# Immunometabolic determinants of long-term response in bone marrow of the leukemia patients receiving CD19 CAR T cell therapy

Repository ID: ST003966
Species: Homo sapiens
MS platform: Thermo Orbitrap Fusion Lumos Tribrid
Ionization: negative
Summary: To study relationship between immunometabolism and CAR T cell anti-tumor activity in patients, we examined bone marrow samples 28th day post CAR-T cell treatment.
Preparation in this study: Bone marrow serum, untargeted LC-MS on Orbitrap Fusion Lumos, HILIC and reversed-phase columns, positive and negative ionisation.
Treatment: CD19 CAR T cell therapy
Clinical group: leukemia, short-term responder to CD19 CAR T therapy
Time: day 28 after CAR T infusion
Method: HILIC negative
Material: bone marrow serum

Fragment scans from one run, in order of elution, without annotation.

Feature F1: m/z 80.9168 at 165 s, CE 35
#m/z	rel_int
80.9164	999
46.9429	5

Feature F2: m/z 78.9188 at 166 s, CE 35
#m/z	rel_int
78.9184	999
57.0531	8
40.9776	6
41.9438	6

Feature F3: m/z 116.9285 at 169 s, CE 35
#m/z	rel_int
99.9253	999
116.9280	605
59.0134	28
71.0499	20

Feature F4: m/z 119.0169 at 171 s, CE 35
#m/z	rel_int
59.0134	999

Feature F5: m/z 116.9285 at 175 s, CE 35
#m/z	rel_int
99.9253	999
116.9280	593
59.0135	42
71.0499	26

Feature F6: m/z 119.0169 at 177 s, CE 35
#m/z	rel_int
59.0134	999

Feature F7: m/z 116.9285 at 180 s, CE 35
#m/z	rel_int
99.9253	999
116.9280	582
59.0134	37
71.0498	35

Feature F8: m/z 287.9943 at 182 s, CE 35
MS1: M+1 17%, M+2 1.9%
#m/z	rel_int
59.0134	999
143.9514	35
203.9722	34

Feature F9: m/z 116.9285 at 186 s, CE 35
#m/z	rel_int
99.9253	999
116.9280	600
59.0134	58
71.0498	43

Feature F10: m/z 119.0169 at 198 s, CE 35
#m/z	rel_int
59.0134	999

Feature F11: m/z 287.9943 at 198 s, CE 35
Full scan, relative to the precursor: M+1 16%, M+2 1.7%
#m/z	rel_int
59.0134	999
143.9514	38
203.9723	30

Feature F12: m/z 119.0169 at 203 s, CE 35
#m/z	rel_int
59.0134	999

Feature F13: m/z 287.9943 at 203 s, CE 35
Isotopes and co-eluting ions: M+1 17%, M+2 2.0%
#m/z	rel_int
59.0134	999
143.9514	36
203.9723	32

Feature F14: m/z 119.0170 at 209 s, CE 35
#m/z	rel_int
59.0134	999

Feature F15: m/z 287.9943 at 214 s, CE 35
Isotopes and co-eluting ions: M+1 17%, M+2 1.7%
#m/z	rel_int
59.0134	999
143.9514	33
203.9722	31

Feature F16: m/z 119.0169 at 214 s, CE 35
#m/z	rel_int
59.0134	999

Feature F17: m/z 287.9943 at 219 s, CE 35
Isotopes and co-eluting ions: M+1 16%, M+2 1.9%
#m/z	rel_int
59.0134	999
143.9514	32
203.9723	30

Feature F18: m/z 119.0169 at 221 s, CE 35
#m/z	rel_int
59.0134	999

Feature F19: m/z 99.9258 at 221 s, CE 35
#m/z	rel_int
59.0134	999

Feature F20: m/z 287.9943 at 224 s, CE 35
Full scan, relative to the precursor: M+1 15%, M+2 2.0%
#m/z	rel_int
59.0134	999
203.9723	32
143.9514	29

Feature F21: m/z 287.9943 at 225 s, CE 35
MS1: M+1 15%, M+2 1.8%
#m/z	rel_int
59.0134	999
60.0168	119
144.9515	21

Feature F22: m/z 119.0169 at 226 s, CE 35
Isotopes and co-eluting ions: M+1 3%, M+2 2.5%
#m/z	rel_int
59.0134	999

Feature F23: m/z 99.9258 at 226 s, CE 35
#m/z	rel_int
59.0134	999

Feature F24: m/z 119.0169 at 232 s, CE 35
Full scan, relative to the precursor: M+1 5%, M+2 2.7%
#m/z	rel_int
59.0134	999

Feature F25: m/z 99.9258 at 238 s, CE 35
#m/z	rel_int
59.0134	999

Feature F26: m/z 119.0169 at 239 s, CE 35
#m/z	rel_int
59.0134	999

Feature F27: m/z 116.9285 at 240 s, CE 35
#m/z	rel_int
99.9253	999
71.0498	711
116.9280	601
59.0134	159
41.0029	30

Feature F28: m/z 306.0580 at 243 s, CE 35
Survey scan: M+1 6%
#m/z	rel_int
61.9880	999
59.0134	44
112.9851	29
79.9569	23

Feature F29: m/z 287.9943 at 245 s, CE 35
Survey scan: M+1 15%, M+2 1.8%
#m/z	rel_int
59.0134	999
143.9514	33
203.9722	31

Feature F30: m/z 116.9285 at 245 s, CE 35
#m/z	rel_int
99.9253	999
71.0498	761
116.9280	565
59.0135	71

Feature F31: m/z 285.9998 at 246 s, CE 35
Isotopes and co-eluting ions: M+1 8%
#m/z	rel_int
59.0134	999
141.9569	39

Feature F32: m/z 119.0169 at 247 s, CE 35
#m/z	rel_int
59.0134	999

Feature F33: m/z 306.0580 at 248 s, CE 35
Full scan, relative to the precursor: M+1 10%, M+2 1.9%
#m/z	rel_int
61.9879	999
59.0134	24

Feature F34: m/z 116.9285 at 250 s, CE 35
#m/z	rel_int
99.9253	999
71.0498	642
116.9280	579
59.0135	35

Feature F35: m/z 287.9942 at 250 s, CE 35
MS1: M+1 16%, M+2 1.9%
#m/z	rel_int
59.0134	999
143.9514	34
203.9723	30

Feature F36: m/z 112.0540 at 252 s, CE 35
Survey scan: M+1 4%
#m/z	rel_int
41.0141	999
112.0511	726
41.9981	148
68.0012	88
40.0063	54

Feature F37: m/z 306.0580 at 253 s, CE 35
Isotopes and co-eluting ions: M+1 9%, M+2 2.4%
#m/z	rel_int
61.9879	999
59.0134	22

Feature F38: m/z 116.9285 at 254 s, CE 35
#m/z	rel_int
99.9253	999
116.9280	582
71.0498	420
59.0134	24

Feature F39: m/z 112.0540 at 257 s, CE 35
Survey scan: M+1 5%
#m/z	rel_int
41.0141	999
112.0511	740
41.9981	149
68.0012	87
40.0063	54

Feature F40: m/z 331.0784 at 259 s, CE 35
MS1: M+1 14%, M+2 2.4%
#m/z	rel_int
87.0083	999
89.0239	71

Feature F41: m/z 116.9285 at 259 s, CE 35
#m/z	rel_int
99.9253	999
116.9280	566
71.0498	249
59.0134	21

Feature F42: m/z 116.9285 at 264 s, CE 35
#m/z	rel_int
99.9253	999
116.9280	585
71.0498	154

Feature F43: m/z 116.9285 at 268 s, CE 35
#m/z	rel_int
99.9253	999
116.9280	573
71.0498	116
59.0134	20

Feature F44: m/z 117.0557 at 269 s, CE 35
#m/z	rel_int
99.9253	999
71.0498	112
117.0551	52

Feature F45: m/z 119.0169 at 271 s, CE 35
#m/z	rel_int
59.0134	999

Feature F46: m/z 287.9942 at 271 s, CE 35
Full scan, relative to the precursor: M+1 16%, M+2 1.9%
#m/z	rel_int
59.0134	999
143.9514	31
203.9722	31

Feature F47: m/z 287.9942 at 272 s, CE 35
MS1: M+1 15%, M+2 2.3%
#m/z	rel_int
59.0134	999
60.0168	126
144.9516	21

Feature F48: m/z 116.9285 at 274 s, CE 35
#m/z	rel_int
99.9253	999
116.9280	586
71.0498	87
59.0134	23

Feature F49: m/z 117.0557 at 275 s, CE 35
#m/z	rel_int
99.9253	999
71.0499	81
117.0551	38
59.0135	21

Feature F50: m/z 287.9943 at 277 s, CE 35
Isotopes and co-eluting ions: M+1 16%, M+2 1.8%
#m/z	rel_int
59.0134	999
143.9514	36
203.9723	32

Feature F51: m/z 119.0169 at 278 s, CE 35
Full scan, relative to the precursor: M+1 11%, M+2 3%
#m/z	rel_int
59.0134	999

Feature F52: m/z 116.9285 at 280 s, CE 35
#m/z	rel_int
99.9253	999
116.9280	559
71.0499	61
59.0134	25

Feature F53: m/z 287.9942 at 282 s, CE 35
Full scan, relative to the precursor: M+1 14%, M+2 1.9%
#m/z	rel_int
59.0134	999
143.9514	37

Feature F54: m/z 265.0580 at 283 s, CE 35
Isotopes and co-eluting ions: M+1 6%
#m/z	rel_int
87.0083	999
59.0134	253
96.9596	156

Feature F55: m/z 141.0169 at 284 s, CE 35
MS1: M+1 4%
#m/z	rel_int
59.0134	999

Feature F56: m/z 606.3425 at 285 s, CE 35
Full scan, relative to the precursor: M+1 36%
#m/z	rel_int
87.0084	999
279.2324	94
504.3102	25

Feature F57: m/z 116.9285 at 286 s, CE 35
#m/z	rel_int
99.9253	999
116.9280	567
71.0498	50
59.0134	26

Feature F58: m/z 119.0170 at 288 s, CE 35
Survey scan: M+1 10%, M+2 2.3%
#m/z	rel_int
59.0134	999

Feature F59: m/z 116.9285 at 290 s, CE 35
#m/z	rel_int
99.9253	999
116.9280	602
71.0498	53
59.0134	35

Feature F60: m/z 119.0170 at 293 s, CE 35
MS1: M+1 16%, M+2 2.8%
#m/z	rel_int
59.0134	999

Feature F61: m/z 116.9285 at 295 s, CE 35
#m/z	rel_int
99.9253	999
116.9280	572
71.0498	45
59.0134	34

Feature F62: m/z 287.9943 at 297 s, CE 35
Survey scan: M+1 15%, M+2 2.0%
#m/z	rel_int
59.0134	999
143.9514	32
203.9723	31

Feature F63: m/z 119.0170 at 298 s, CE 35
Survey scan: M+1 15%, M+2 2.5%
#m/z	rel_int
59.0134	999
